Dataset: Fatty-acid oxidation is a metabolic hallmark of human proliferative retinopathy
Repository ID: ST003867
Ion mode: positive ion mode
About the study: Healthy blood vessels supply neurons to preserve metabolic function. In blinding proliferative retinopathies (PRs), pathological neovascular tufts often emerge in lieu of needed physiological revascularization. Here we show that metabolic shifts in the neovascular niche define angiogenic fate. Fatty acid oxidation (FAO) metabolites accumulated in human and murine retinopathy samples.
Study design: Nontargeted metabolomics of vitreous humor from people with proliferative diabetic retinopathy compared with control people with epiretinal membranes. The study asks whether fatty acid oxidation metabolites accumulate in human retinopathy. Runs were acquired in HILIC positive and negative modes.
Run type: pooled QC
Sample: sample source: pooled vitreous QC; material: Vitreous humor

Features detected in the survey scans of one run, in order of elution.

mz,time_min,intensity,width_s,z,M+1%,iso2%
143.959,3.56,1.2e5,46,-,-,-
174.957,3.56,1.2e5,60,-,-,-
368.082,3.56,1.2e5,3,-,-,-
184.986,3.56,5.7e5,49,-,-,-
254.102,3.56,2.0e5,15,-,-,-
344.114,3.56,1.2e5,16,-,-,-
159.051,3.60,2.9e5,17,-,-,-
156.102,3.60,1.8e5,15,-,-,-
345.110,3.61,4.4e5,16,-,-,-
86.060,3.62,8.9e5,16,1,5,-
116.045,3.62,2.0e5,19,-,-,-
123.080,3.62,1.2e5,3,-,-,-
181.061,3.63,9.3e4,17,-,-,-
366.067,3.63,1.4e6,3,-,-,-
368.083,3.63,2.5e5,2,-,-,-
282.082,3.63,1.2e5,3,-,-,-
351.066,3.65,1.2e5,17,-,-,-
156.077,3.66,1.5e5,18,-,-,-
74.060,3.67,8.4e5,13,-,-,-
616.177,3.67,5.4e5,6,1,41,7
114.055,3.67,2.7e5,13,-,-,-
323.150,3.67,1.7e5,14,-,-,-
324.146,3.68,7.3e5,13,1,11,-
133.050,3.68,4.5e5,18,-,-,-
651.146,3.68,1.5e5,7,1,47,30
211.071,3.69,3.0e5,17,-,-,-
229.082,3.70,5.4e5,17,1,14,-
208.099,3.70,1.9e5,10,-,-,-
482.406,3.70,1.4e5,50,-,-,-
123.080,3.70,1.2e5,50,-,-,-
112.076,3.70,9.3e4,16,-,-,-
157.061,3.70,2.0e5,18,-,-,-
137.046,3.70,9.9e4,16,-,-,-
197.129,3.71,2.8e5,13,1,13,-
214.084,3.72,1.1e5,11,-,-,-
359.243,3.74,9.0e4,14,-,-,-
167.056,3.76,5.2e5,13,-,-,-
129.066,3.78,2.2e5,12,-,-,-
153.041,3.79,5.8e5,15,-,-,-
366.067,3.79,2.6e5,4,-,-,-
245.983,3.79,1.7e5,41,-,-,-
116.071,3.79,1.7e5,13,-,-,-
302.124,3.79,9.0e4,17,-,-,-
307.111,3.80,7.9e5,12,1,14,-
170.081,3.82,1.3e5,11,-,-,-
206.102,3.82,8.9e4,14,-,-,-
366.067,3.85,2.3e5,3,-,-,-
368.083,3.85,2.0e5,2,-,-,-
330.102,3.85,1.1e5,18,-,-,-
262.092,3.86,1.2e5,18,-,-,-
214.085,3.86,1.0e5,13,-,-,-
123.055,3.87,7.4e5,9,1,6,-
296.115,3.87,6.0e5,10,1,10,-
347.088,3.87,2.7e5,14,1,17,-
90.055,3.88,5.4e5,10,-,-,-
295.119,3.88,1.5e5,11,-,-,-
144.066,3.89,2.1e5,14,-,-,-
132.066,3.90,2.4e5,10,-,-,-
302.071,3.90,3.2e5,12,-,-,-
169.097,3.90,2.5e5,10,-,-,-
540.447,3.90,9.2e4,44,-,-,-
162.076,3.92,2.4e5,13,-,-,-
206.139,3.93,2.2e5,10,-,-,-
199.108,3.94,5.6e5,11,1,9,-
241.093,3.95,3.8e5,11,-,-,-
526.432,3.95,1.6e5,48,-,-,-
224.067,3.95,9.9e4,10,-,-,-
133.086,3.96,1.9e5,13,-,-,-
199.083,3.96,1.2e5,12,-,-,-
556.442,3.96,9.6e4,17,1,33,-
89.060,3.97,4.9e5,14,-,-,-
183.051,3.97,1.6e5,17,-,-,-
171.088,3.97,9.8e4,14,-,-,-
213.098,3.98,2.7e5,22,1,13,-
130.086,3.99,1.8e5,15,-,-,-
168.123,3.99,1.2e5,12,-,-,-
185.129,4.00,1.5e5,9,-,-,-
155.045,4.02,5.1e5,2,-,-,-
173.079,4.02,1.5e5,13,-,-,-
185.103,4.02,1.1e5,12,-,-,-
151.168,4.03,6.0e5,10,1,8,-
366.067,4.04,7.4e5,3,-,-,-
368.083,4.04,3.0e5,2,-,-,-
250.094,4.04,1.8e5,10,-,-,-
185.082,4.05,9.6e5,7,1,12,-
146.063,4.05,3.2e5,8,-,-,-
147.065,4.05,1.0e5,16,-,-,-
258.055,4.05,1.0e5,10,-,-,-
341.305,4.05,1.0e5,85,-,-,-
245.069,4.08,9.4e4,8,-,-,-
349.051,4.09,1.2e5,13,-,-,-
231.088,4.10,2.3e5,8,-,-,-
206.066,4.10,9.1e4,4,-,-,-
343.094,4.11,8.7e4,12,-,-,-
444.057,4.11,1.4e5,25,-,-,-
121.040,4.14,4.9e5,8,-,-,-
139.050,4.14,4.8e5,10,-,-,-
86.060,4.14,3.1e5,12,-,-,-
177.077,4.14,1.5e5,9,-,-,-
245.070,4.14,1.4e5,10,-,-,-
177.044,4.14,1.3e5,51,-,-,-
341.998,4.15,2.7e5,28,-,-,-
133.061,4.15,1.4e5,9,-,-,-
118.086,4.16,4.3e5,16,-,-,-
213.052,4.16,1.8e5,13,-,-,-
214.084,4.16,1.1e5,9,-,-,-
584.474,4.16,9.5e4,42,-,-,-
209.051,4.17,1.0e5,5,-,-,-
209.060,4.17,9.6e4,13,-,-,-
180.048,4.18,3.5e5,14,-,-,-
288.950,4.18,1.1e5,27,-,-,-
338.050,4.19,3.2e5,60,-,-,-
115.050,4.19,2.5e5,9,-,-,-
175.071,4.19,1.9e5,12,-,-,-
368.083,4.19,1.7e5,3,-,-,-
147.076,4.19,1.2e5,9,-,-,-
628.500,4.19,1.0e5,25,1,38,-
257.955,4.19,9.1e4,38,-,-,-
340.047,4.20,2.5e5,61,-,-,-
336.053,4.20,1.8e5,36,-,-,-
570.458,4.20,1.7e5,33,1,36,-
446.054,4.20,1.6e5,37,-,-,-
245.082,4.20,1.4e5,13,-,-,-
448.051,4.20,1.0e5,21,-,-,-
204.087,4.21,4.3e5,12,-,-,-
169.031,4.21,1.7e5,3,-,-,-
209.051,4.21,1.1e5,7,-,-,-
285.047,4.22,1.0e5,19,-,-,-
169.061,4.22,8.9e4,10,-,-,-
259.093,4.23,3.6e5,12,-,-,-
169.032,4.23,2.2e5,3,-,-,-
246.074,4.23,1.4e5,15,-,-,-
600.468,4.23,1.1e5,19,-,-,-
227.066,4.24,5.9e5,14,-,-,-
125.035,4.24,5.2e5,13,-,-,-
270.218,4.24,2.1e5,15,-,-,-
223.071,4.24,1.9e5,12,-,-,-
144.066,4.25,1.0e6,13,-,-,-
191.045,4.25,9.8e5,14,-,-,-
227.212,4.25,3.2e5,14,-,-,-
167.045,4.25,2.8e5,13,-,-,-
151.050,4.25,1.2e5,12,-,-,-
401.964,4.25,1.1e5,13,-,-,-
128.107,4.25,2.3e5,12,-,-,-
116.071,4.25,1.3e5,14,-,-,-
655.316,4.25,9.9e4,5,-,-,-
88.112,4.25,8.9e4,61,-,-,-
210.053,4.26,1.1e5,13,-,-,-
366.067,4.27,3.6e5,3,-,-,-
280.120,4.27,2.3e5,8,-,-,-
270.958,4.27,1.2e5,6,-,-,-
314.091,4.28,1.6e5,9,-,-,-
373.234,4.28,1.0e5,10,-,-,-
286.103,4.29,5.0e5,10,-,-,-
214.084,4.29,1.8e5,9,-,-,-
224.988,4.29,9.5e4,12,-,-,-
285.080,4.29,9.4e4,8,-,-,-
286.076,4.30,3.8e5,9,-,-,-
392.068,4.30,2.3e5,11,-,-,-
419.975,4.30,1.9e5,31,1,20,-
297.064,4.30,9.0e4,9,-,-,-
298.097,4.31,1.9e5,7,-,-,-
214.085,4.31,1.7e5,3,-,-,-
196.126,4.31,1.1e5,11,-,-,-
184.047,4.31,4.4e5,12,-,-,-
186.076,4.31,2.3e5,18,-,-,-
77.039,4.31,1.1e5,6,-,-,-
279.053,4.31,9.9e4,11,-,-,-
144.102,4.32,3.9e5,8,-,-,-
126.091,4.32,1.4e5,7,-,-,-
248.077,4.32,1.2e5,10,-,-,-
147.011,4.32,1.2e5,9,-,-,-
201.123,4.32,1.1e5,7,-,-,-
170.033,4.33,6.7e5,12,-,-,-
217.107,4.33,5.9e5,29,-,-,-
191.018,4.33,3.1e5,10,-,-,-
534.182,4.33,1.6e5,15,-,-,-
195.123,4.34,1.3e6,7,-,-,-
195.113,4.34,1.0e6,7,1,11,-
141.041,4.34,8.7e5,11,-,-,-
213.000,4.34,2.1e5,10,-,-,-
403.010,4.34,1.1e5,9,-,-,-
112.051,4.35,6.8e5,10,-,-,-
614.484,4.35,1.4e5,26,-,-,-
210.062,4.36,9.3e5,12,-,-,-
185.031,4.37,2.2e5,10,-,-,-
408.063,4.37,1.1e5,11,-,-,-
138.055,4.38,3.5e5,10,-,-,-
368.082,4.38,2.5e5,2,-,-,-
356.119,4.38,1.8e5,2,-,-,-
416.215,4.38,1.7e5,3,-,-,-
232.064,4.38,1.5e5,8,-,-,-
120.995,4.38,1.3e5,10,-,-,-
169.040,4.38,2.7e5,3,-,-,-
133.086,4.38,1.5e5,12,-,-,-
658.510,4.38,1.4e5,25,-,-,-
170.970,4.38,1.3e5,44,-,-,-
672.526,4.38,1.3e5,12,-,-,-
214.084,4.39,2.3e5,8,-,-,-
77.039,4.39,9.9e4,5,-,-,-
127.039,4.40,1.2e6,13,-,-,-
104.071,4.40,1.4e5,4,-,-,-
205.016,4.41,2.2e5,10,-,-,-
168.066,4.41,2.1e5,11,-,-,-
153.069,4.41,1.2e5,3,-,-,-
248.237,4.41,9.4e4,3,-,-,-
200.143,4.41,8.8e4,4,-,-,-
258.064,4.43,9.7e4,7,-,-,-
234.222,4.44,9.2e4,3,-,-,-
302.071,4.45,2.4e5,11,-,-,-
342.044,4.45,1.1e5,48,-,-,-
366.067,4.48,6.6e5,2,-,-,-
235.056,4.48,1.6e5,4,-,-,-
368.083,4.48,1.5e5,2,-,-,-
214.084,4.49,2.2e5,18,-,-,-
74.024,4.49,1.6e5,6,-,-,-
185.092,4.49,1.4e5,9,-,-,-
206.190,4.49,9.1e4,4,-,-,-
102.066,4.50,1.5e6,7,-,-,-
88.039,4.50,1.1e6,7,1,3,-
70.029,4.50,1.1e5,6,-,-,-
77.039,4.50,1.0e5,5,-,-,-
702.537,4.50,9.6e4,22,-,-,-
116.034,4.51,4.9e5,6,-,-,-
274.122,4.51,1.1e5,7,-,-,-
550.629,4.52,8.0e5,5,1,40,8
248.059,4.52,1.9e5,8,-,-,-
220.082,4.52,1.8e5,10,-,-,-
462.151,4.52,1.6e5,10,1,27,-
199.083,4.52,5.2e5,12,-,-,-
522.598,4.52,2.6e5,4,1,36,-
148.060,4.52,2.5e5,12,-,-,-
271.165,4.52,1.6e5,7,-,-,-
302.071,4.53,2.8e5,12,-,-,-
341.998,4.53,1.2e5,6,-,-,-
296.115,4.53,1.0e5,8,-,-,-
588.478,4.53,8.9e4,5,1,53,-
273.169,4.54,4.1e5,6,1,12,-
171.088,4.54,2.8e5,8,-,-,-
190.071,4.55,8.7e5,12,-,-,-
172.060,4.55,4.1e5,12,1,8,-
199.168,4.55,1.7e5,6,-,-,-
242.126,4.55,1.4e5,6,-,-,-
77.039,4.55,1.1e5,2,-,-,-
142.061,4.56,2.4e5,6,-,-,-
210.097,4.56,1.6e5,12,-,-,-
245.174,4.56,1.4e5,6,-,-,-
86.032,4.56,1.3e5,20,-,-,-
326.378,4.59,3.2e5,10,1,24,-
91.054,4.59,1.8e5,3,-,-,-
151.168,4.59,1.4e5,10,-,-,-
185.067,4.59,1.1e5,7,-,-,-
204.123,4.59,1.1e5,25,-,-,-
156.984,4.59,1.0e5,23,-,-,-
377.270,4.59,8.9e4,10,-,-,-
157.050,4.59,1.7e5,12,-,-,-
225.169,4.59,1.4e5,8,-,-,-
121.040,4.59,1.3e5,6,-,-,-
220.206,4.59,1.1e5,7,-,-,-
655.317,4.59,1.1e5,3,-,-,-
419.975,4.59,9.7e4,8,-,-,-
146.980,4.60,1.1e6,8,-,-,-
366.067,4.60,5.8e5,2,1,13,-
99.044,4.60,3.3e5,25,-,-,-
265.109,4.60,1.4e5,7,-,-,-
129.055,4.60,1.3e5,14,-,-,-
298.347,4.61,4.4e5,10,1,21,-
360.363,4.61,3.7e5,10,1,26,-
415.212,4.61,3.4e5,3,1,34,-
235.056,4.61,2.8e5,4,-,-,-
174.040,4.61,2.6e5,4,-,-,-
254.190,4.61,1.8e5,3,-,-,-
111.044,4.61,1.5e5,30,-,-,-
368.083,4.61,1.3e5,4,-,-,-
256.264,4.61,1.1e5,14,-,-,-
77.039,4.61,1.1e5,3,-,-,-
372.114,4.61,9.6e4,8,-,-,-
332.331,4.62,1.4e6,10,1,23,3
376.267,4.62,3.5e5,10,-,-,-
270.316,4.62,2.8e5,9,-,-,-
265.111,4.62,1.8e5,7,-,-,-
162.112,4.62,1.7e5,28,-,-,-
80.948,4.63,6.8e5,15,-,-,-
82.945,4.63,2.0e5,13,-,-,-
288.290,4.63,1.8e5,9,-,-,-
114.066,4.63,1.7e5,5,-,-,-
312.363,4.63,1.6e5,13,-,-,-
72.081,4.63,1.6e5,67,-,-,-
254.824,4.63,1.2e5,4,-,-,-
369.429,4.63,1.1e5,11,-,-,-
175.060,4.63,1.0e5,13,-,-,-
245.150,4.63,9.3e4,9,-,-,-
304.300,4.64,7.9e5,10,1,22,-
320.204,4.64,3.6e5,10,-,-,-
257.150,4.64,2.4e5,9,-,-,-
265.127,4.64,2.3e5,2,-,-,-
242.284,4.64,1.9e5,10,-,-,-
154.123,4.64,1.5e5,13,-,-,-
234.222,4.64,1.4e5,7,-,-,-
163.060,4.65,7.3e5,8,-,-,-
170.118,4.65,2.8e5,7,-,-,-
81.034,4.65,2.2e5,10,-,-,-
214.085,4.65,2.0e5,15,-,-,-
248.237,4.65,1.0e5,7,-,-,-
280.191,4.65,8.9e4,6,-,-,-
115.957,4.65,8.7e4,19,-,-,-
247.108,4.66,1.1e6,8,-,-,-
147.076,4.66,1.1e6,6,-,-,-
129.066,4.66,1.1e6,9,-,-,-
186.222,4.66,9.6e5,10,1,12,-
109.028,4.66,6.7e5,8,-,-,-
84.044,4.66,6.2e5,9,-,-,-
136.076,4.66,5.0e5,9,1,10,-
131.053,4.66,4.2e5,8,-,-,-
91.054,4.66,3.9e5,5,-,-,-
368.425,4.66,3.8e5,13,-,-,-
214.253,4.66,2.3e5,8,-,-,-
219.113,4.66,2.1e5,8,-,-,-
282.994,4.66,2.1e5,9,-,-,-
258.279,4.66,1.8e5,10,-,-,-
284.331,4.66,1.7e5,6,-,-,-
76.039,4.66,1.3e5,8,-,-,-
171.076,4.66,1.2e5,9,-,-,-
244.264,4.66,1.2e5,8,-,-,-
101.071,4.66,1.1e5,7,-,-,-
430.389,4.66,9.8e4,7,-,-,-
228.269,4.66,9.5e4,4,-,-,-
97.028,4.66,1.5e6,10,1,4,-
145.050,4.66,1.4e6,20,1,6,-
262.180,4.66,1.0e6,14,1,17,-
230.248,4.66,6.3e5,8,-,-,-
99.080,4.66,5.9e5,28,-,-,-
251.047,4.66,3.0e5,3,-,-,-
271.146,4.66,1.8e5,4,-,-,-
336.041,4.66,1.7e5,7,-,-,-
157.170,4.66,1.6e5,7,-,-,-
287.141,4.66,1.1e5,3,-,-,-
200.237,4.66,1.1e5,8,-,-,-
122.096,4.66,1.1e5,10,-,-,-
340.394,4.66,9.6e4,7,-,-,-
182.190,4.66,9.5e4,10,-,-,-
192.175,4.66,8.9e4,3,-,-,-
204.087,4.67,5.1e5,7,-,-,-
402.106,4.67,3.8e5,7,1,14,-
331.093,4.67,2.4e5,6,-,-,-
229.881,4.67,1.9e5,2,-,-,-
175.006,4.67,1.7e5,8,-,-,-
244.911,4.67,1.2e5,3,-,-,-
420.117,4.67,1.2e5,4,-,-,-
128.042,4.67,1.2e5,19,-,-,-
162.076,4.68,9.3e5,8,1,5,-
205.016,4.68,8.8e5,7,1,7,-
226.038,4.68,4.4e5,2,-,-,-
169.050,4.68,3.4e5,23,-,-,-
163.006,4.68,2.9e5,5,-,-,-
386.147,4.68,2.7e5,4,-,-,-
120.995,4.68,2.6e5,8,-,-,-
214.038,4.68,2.6e5,2,-,-,-
208.027,4.68,2.5e5,2,-,-,-
354.052,4.68,2.4e5,7,-,-,-
408.063,4.68,2.1e5,8,-,-,-
190.014,4.68,2.1e5,2,-,-,-
246.908,4.68,1.9e5,2,-,-,-
277.038,4.68,1.9e5,5,-,-,-
281.030,4.68,1.7e5,3,-,-,-
318.118,4.68,1.5e5,3,-,-,-
227.884,4.68,1.5e5,2,-,-,-
187.006,4.68,1.4e5,6,-,-,-
240.071,4.68,1.4e5,2,-,-,-
123.044,4.68,1.3e5,23,-,-,-
115.039,4.68,1.1e5,21,-,-,-
77.039,4.68,1.1e5,3,-,-,-
349.059,4.68,9.8e4,7,-,-,-
295.048,4.68,9.7e4,8,-,-,-
159.011,4.68,9.6e4,9,-,-,-
224.989,4.68,9.4e4,43,-,-,-
301.075,4.68,9.1e4,10,-,-,-
155.081,4.68,9.1e4,5,-,-,-
223.988,4.69,8.7e5,47,1,7,-
182.067,4.69,5.5e5,6,-,-,-
187.060,4.69,3.8e5,20,-,-,-
311.968,4.69,2.3e5,3,-,-,-
139.039,4.69,1.8e5,26,-,-,-
200.972,4.69,1.7e5,62,-,-,-
215.083,4.69,1.3e5,2,-,-,-
211.997,4.69,9.1e4,3,-,-,-
110.020,4.70,6.2e5,5,-,-,-
116.071,4.70,5.9e5,5,-,-,-
266.116,4.70,2.5e5,8,-,-,-
182.962,4.70,1.9e5,58,-,-,-
356.942,4.70,1.7e5,2,-,-,-
354.944,4.70,1.7e5,2,-,-,-
102.128,4.70,1.2e5,21,-,-,-
310.176,4.71,6.5e5,3,-,-,-
304.129,4.71,2.9e5,5,1,17,-
233.063,4.71,2.0e5,4,-,-,-
306.991,4.71,1.3e5,7,-,-,-
182.985,4.72,6.1e5,2,-,-,-
214.084,4.72,3.0e5,8,-,-,-
368.083,4.72,1.5e5,3,-,-,-
